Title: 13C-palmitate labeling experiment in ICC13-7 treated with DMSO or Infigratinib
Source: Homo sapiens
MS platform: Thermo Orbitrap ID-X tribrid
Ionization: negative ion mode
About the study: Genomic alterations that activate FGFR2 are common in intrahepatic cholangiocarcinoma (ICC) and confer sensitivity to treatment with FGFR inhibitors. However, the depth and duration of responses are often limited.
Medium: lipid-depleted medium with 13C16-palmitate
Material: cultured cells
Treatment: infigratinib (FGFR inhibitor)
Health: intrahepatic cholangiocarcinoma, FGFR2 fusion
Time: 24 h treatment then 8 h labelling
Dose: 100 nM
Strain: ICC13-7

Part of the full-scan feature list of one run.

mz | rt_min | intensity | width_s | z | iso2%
124.991 | 6.68 | 2.7e6 | 7 | 1 | 4
94.981 | 6.72 | 2.9e6 | 9 | - | -
124.991 | 6.72 | 2.2e6 | 5 | 1 | 1
89.024 | 6.76 | 6.8e6 | 9 | - | -
237.091 | 6.76 | 6.4e6 | 7 | - | -
124.991 | 6.76 | 2.2e6 | 6 | - | -
175.043 | 6.77 | 4.0e6 | 7 | 1 | 3
218.103 | 6.80 | 1.1e7 | 9 | - | -
175.043 | 6.83 | 3.6e6 | 7 | - | -
128.035 | 6.83 | 2.7e6 | 7 | 1 | 2
175.043 | 6.87 | 3.8e6 | 7 | - | -
89.024 | 6.91 | 1.1e7 | 9 | 1 | -
94.981 | 6.91 | 3.4e6 | 19 | - | -
76.970 | 6.91 | 1.7e6 | 23 | - | -
78.919 | 6.95 | 1.9e6 | 9 | - | -
218.103 | 6.99 | 1.3e7 | 12 | - | -
89.024 | 6.99 | 1.1e7 | 9 | 1 | -
89.024 | 7.03 | 1.3e7 | 12 | 1 | -
89.024 | 7.07 | 1.5e7 | 9 | 1 | -
175.043 | 7.08 | 4.4e6 | 16 | 1 | -
89.024 | 7.11 | 1.4e7 | 9 | 1 | -
89.024 | 7.15 | 1.7e7 | 9 | 1 | -
237.091 | 7.15 | 2.3e6 | 9 | - | -
89.024 | 7.23 | 1.9e7 | 7 | - | -
175.043 | 7.24 | 4.3e6 | 9 | 1 | -
89.024 | 7.26 | 2.1e7 | 7 | - | -
94.981 | 7.26 | 3.3e6 | 16 | - | -
89.024 | 7.30 | 2.3e7 | 9 | - | -
175.043 | 7.30 | 3.9e6 | 6 | 1 | -
175.043 | 7.34 | 3.5e6 | 7 | 1 | -
289.102 | 7.38 | 1.9e6 | 12 | - | -
89.024 | 7.42 | 2.5e7 | 12 | 1 | -
175.043 | 7.43 | 3.6e6 | 9 | 1 | -
89.024 | 7.46 | 2.6e7 | 9 | 1 | -
94.981 | 7.46 | 2.8e6 | 16 | - | -
187.042 | 7.46 | 1.9e6 | 7 | 1 | 1
89.024 | 7.50 | 2.6e7 | 9 | 1 | 1
175.043 | 7.54 | 3.8e6 | 7 | 1 | 3
187.042 | 7.55 | 2.2e6 | 12 | 1 | 1
89.024 | 7.58 | 2.7e7 | 7 | 1 | 1
89.024 | 7.62 | 2.6e7 | 9 | 1 | -
175.043 | 7.63 | 3.9e6 | 9 | 1 | -
94.981 | 7.66 | 2.6e6 | 9 | - | -
89.024 | 7.69 | 2.5e7 | 9 | 1 | -
187.042 | 7.73 | 2.1e6 | 7 | - | -
175.043 | 7.75 | 4.1e6 | 7 | 1 | 3
89.024 | 7.77 | 2.3e7 | 7 | 1 | -
89.024 | 7.81 | 2.1e7 | 7 | - | -
175.043 | 7.83 | 4.1e6 | 7 | 1 | -
187.042 | 7.83 | 1.7e6 | 7 | 1 | -
89.024 | 7.89 | 1.7e7 | 8 | 1 | -
94.981 | 7.89 | 2.6e6 | 15 | - | -
164.072 | 7.89 | 2.1e6 | 7 | 1 | -
443.187 | 7.89 | 2.0e6 | 24 | 1 | 1
164.072 | 7.94 | 2.9e6 | 8 | 1 | -
89.024 | 7.98 | 1.3e7 | 15 | 1 | -
175.043 | 7.98 | 4.6e6 | 10 | 1 | -
164.072 | 7.98 | 3.7e6 | 10 | 1 | -
89.024 | 8.06 | 8.2e6 | 17 | - | -
175.043 | 8.07 | 5.1e6 | 17 | 1 | 1
164.072 | 8.07 | 3.9e6 | 13 | 1 | -
89.024 | 8.14 | 6.1e6 | 19 | - | -
94.981 | 8.14 | 2.6e6 | 29 | - | -
175.043 | 8.30 | 3.9e6 | 15 | 1 | -
89.024 | 8.30 | 3.9e6 | 24 | - | -
175.043 | 8.38 | 3.9e6 | 10 | 1 | 1
134.895 | 8.38 | 1.7e6 | 15 | - | -
175.043 | 8.46 | 5.3e6 | 15 | 1 | -
228.127 | 8.46 | 1.7e6 | 19 | 1 | 1
130.087 | 8.54 | 1.0e7 | 14 | 1 | -
130.087 | 8.62 | 1.3e7 | 14 | 1 | -
175.043 | 8.63 | 6.2e6 | 19 | 1 | 3
130.087 | 8.70 | 1.1e7 | 14 | 1 | -
130.087 | 8.71 | 2.1e6 | 9 | - | -
130.087 | 8.78 | 7.0e6 | 14 | - | -
134.895 | 8.78 | 2.0e6 | 23 | - | -
131.057 | 8.85 | 2.0e6 | 9 | 1 | -
175.043 | 8.87 | 5.3e6 | 9 | 1 | 3
134.895 | 8.87 | 3.8e6 | 9 | 1 | 34
130.087 | 8.93 | 1.1e7 | 19 | 1 | -
287.122 | 8.93 | 4.6e6 | 19 | 1 | -
128.035 | 8.93 | 2.1e6 | 9 | 1 | 1
130.087 | 8.95 | 2.9e6 | 9 | 1 | 1
130.087 | 9.01 | 8.9e6 | 9 | 1 | -
134.895 | 9.01 | 3.7e6 | 14 | 1 | 38
128.035 | 9.01 | 2.8e6 | 14 | 1 | 1
359.154 | 9.01 | 1.8e6 | 19 | 1 | -
175.043 | 9.02 | 4.5e6 | 18 | - | -
130.087 | 9.09 | 7.0e6 | 9 | 1 | -
128.035 | 9.09 | 4.4e6 | 14 | 1 | -
134.895 | 9.09 | 4.3e6 | 9 | 1 | 33
128.035 | 9.16 | 6.8e6 | 10 | 1 | -
134.895 | 9.16 | 3.8e6 | 14 | - | -
128.035 | 9.24 | 1.7e7 | 10 | 1 | -
134.895 | 9.25 | 3.5e6 | 15 | 1 | 45
175.043 | 9.32 | 2.9e6 | 14 | - | -
222.098 | 9.32 | 2.1e6 | 27 | 1 | -
128.035 | 9.33 | 3.7e7 | 14 | 1 | 2
134.895 | 9.33 | 4.7e6 | 9 | 1 | 33
129.039 | 9.33 | 1.8e6 | 13 | 1 | 9
128.035 | 9.39 | 3.6e7 | 9 | 1 | 2
128.035 | 9.41 | 1.0e7 | 9 | 1 | 6
175.043 | 9.47 | 2.5e6 | 14 | 1 | 2
128.035 | 9.54 | 1.3e7 | 13 | 1 | -
237.091 | 9.87 | 3.4e8 | 25 | 1 | 4
238.095 | 9.87 | 2.7e7 | 25 | 1 | -
475.190 | 9.87 | 1.4e7 | 29 | 1 | 9
96.970 | 9.96 | 3.3e6 | 39 | - | -
441.188 | 9.96 | 1.7e6 | 19 | 1 | -
134.895 | 9.96 | 1.7e6 | 15 | - | -
134.895 | 10.03 | 5.3e6 | 14 | - | -
134.895 | 10.05 | 4.0e6 | 9 | - | -
134.895 | 10.11 | 7.7e6 | 14 | - | -
136.892 | 10.11 | 2.4e6 | 14 | - | -
116.072 | 10.11 | 1.9e6 | 13 | 1 | -
134.895 | 10.13 | 3.8e6 | 17 | - | -
134.895 | 10.19 | 6.7e6 | 10 | - | -
134.895 | 10.20 | 3.6e6 | 17 | 1 | 60
134.895 | 10.26 | 6.4e6 | 14 | 1 | 33
96.970 | 10.26 | 4.5e6 | 18 | - | -
98.967 | 10.26 | 1.8e6 | 28 | - | -
134.895 | 10.42 | 5.8e6 | 18 | 1 | 33
96.970 | 10.42 | 4.7e6 | 14 | - | -
134.895 | 10.43 | 2.9e6 | 15 | - | -
96.970 | 10.49 | 5.1e6 | 18 | - | -
311.099 | 10.49 | 1.7e6 | 23 | 1 | 28
98.967 | 10.57 | 1.8e6 | 14 | 1 | 2
134.895 | 10.59 | 7.6e6 | 9 | 1 | 30
173.057 | 10.65 | 1.4e7 | 10 | 1 | 29
175.063 | 10.65 | 7.0e6 | 10 | 1 | 1
96.970 | 10.65 | 6.9e6 | 14 | - | -
98.967 | 10.65 | 2.6e6 | 18 | 1 | 1
215.033 | 10.65 | 2.3e6 | 14 | - | -
173.057 | 10.66 | 7.9e6 | 23 | 1 | 2
134.895 | 10.66 | 5.7e6 | 17 | 1 | 40
173.057 | 10.72 | 1.0e7 | 9 | 1 | 30
175.064 | 10.72 | 5.3e6 | 10 | 1 | 1
173.057 | 10.74 | 5.9e6 | 14 | - | -
134.895 | 10.74 | 3.8e6 | 9 | 1 | 32
196.075 | 10.74 | 2.4e6 | 14 | 1 | 59
146.082 | 10.80 | 2.6e6 | 9 | 1 | -
196.075 | 10.81 | 4.5e6 | 9 | 1 | 31
134.895 | 10.81 | 4.3e6 | 9 | - | -
96.970 | 10.87 | 6.5e6 | 14 | - | -
134.895 | 10.89 | 2.1e6 | 14 | 1 | 65
134.895 | 10.95 | 4.7e6 | 14 | 1 | 30
134.895 | 10.97 | 1.7e6 | 18 | 1 | 81
96.970 | 11.03 | 6.6e6 | 14 | 1 | 38
134.895 | 11.03 | 4.0e6 | 10 | 1 | 35
96.970 | 11.19 | 6.7e6 | 14 | 1 | 37
134.895 | 11.19 | 2.7e6 | 14 | - | -
253.086 | 11.27 | 1.1e7 | 19 | 1 | 3
96.970 | 11.27 | 6.4e6 | 19 | 1 | 38
289.063 | 11.27 | 2.7e6 | 19 | 1 | 31
134.895 | 11.27 | 2.5e6 | 20 | 1 | 36
134.895 | 11.28 | 1.6e6 | 26 | 1 | 51
96.970 | 11.35 | 6.6e6 | 20 | 1 | 36
96.970 | 11.43 | 5.8e6 | 15 | - | -
98.967 | 11.51 | 2.3e6 | 15 | - | -
292.072 | 11.77 | 1.2e7 | 15 | 1 | 31
215.033 | 11.77 | 1.0e7 | 25 | 1 | 30
96.970 | 11.77 | 5.4e6 | 15 | - | -
242.080 | 11.85 | 4.5e6 | 19 | 1 | -
70.946 | 11.85 | 2.0e6 | 15 | - | -
70.946 | 12.00 | 2.3e6 | 14 | - | -
72.943 | 12.00 | 2.1e6 | 23 | - | -
128.035 | 12.02 | 5.0e6 | 14 | 1 | 6
96.970 | 12.08 | 6.2e6 | 18 | - | -
128.035 | 12.10 | 4.4e6 | 19 | 1 | -
134.895 | 12.10 | 2.6e6 | 22 | 1 | 21
124.007 | 12.16 | 7.0e7 | 9 | 1 | 5
96.970 | 12.16 | 5.8e6 | 23 | - | -
134.895 | 12.16 | 3.2e6 | 9 | 1 | 27
134.895 | 12.17 | 1.7e6 | 23 | 1 | 49
124.007 | 12.23 | 1.1e7 | 9 | 1 | 4
96.970 | 12.23 | 3.9e6 | 18 | - | -
134.895 | 12.23 | 2.7e6 | 10 | 1 | 32
98.967 | 12.23 | 2.2e6 | 18 | 1 | -
145.062 | 12.31 | 1.7e7 | 10 | 1 | 2
145.062 | 12.33 | 6.9e6 | 9 | 1 | 4
145.062 | 12.39 | 2.2e7 | 14 | 1 | 1
127.051 | 12.39 | 1.7e6 | 14 | - | -
145.062 | 12.46 | 1.3e7 | 9 | 1 | 1
124.007 | 12.46 | 5.5e6 | 9 | - | -
134.895 | 12.46 | 2.9e6 | 13 | - | -
96.970 | 12.46 | 2.5e6 | 19 | - | -
145.062 | 12.54 | 8.5e6 | 19 | 1 | -
131.046 | 12.54 | 3.3e6 | 14 | 1 | -
131.046 | 12.62 | 2.2e6 | 14 | 1 | 1
145.062 | 12.70 | 2.3e6 | 18 | 1 | -
148.053 | 12.78 | 9.6e6 | 9 | 1 | 29
147.049 | 12.80 | 3.7e6 | 9 | 1 | 1
149.056 | 12.80 | 3.5e6 | 9 | 1 | 20
214.049 | 12.86 | 1.9e7 | 23 | 1 | 1
148.053 | 12.86 | 1.2e7 | 14 | 1 | 23
128.035 | 12.86 | 2.0e6 | 14 | 1 | 25
146.046 | 12.87 | 2.4e7 | 9 | 1 | 20
148.052 | 12.87 | 1.0e7 | 14 | 1 | 27
149.056 | 12.87 | 3.2e6 | 9 | 1 | 23
147.049 | 12.87 | 3.1e6 | 13 | 1 | 1
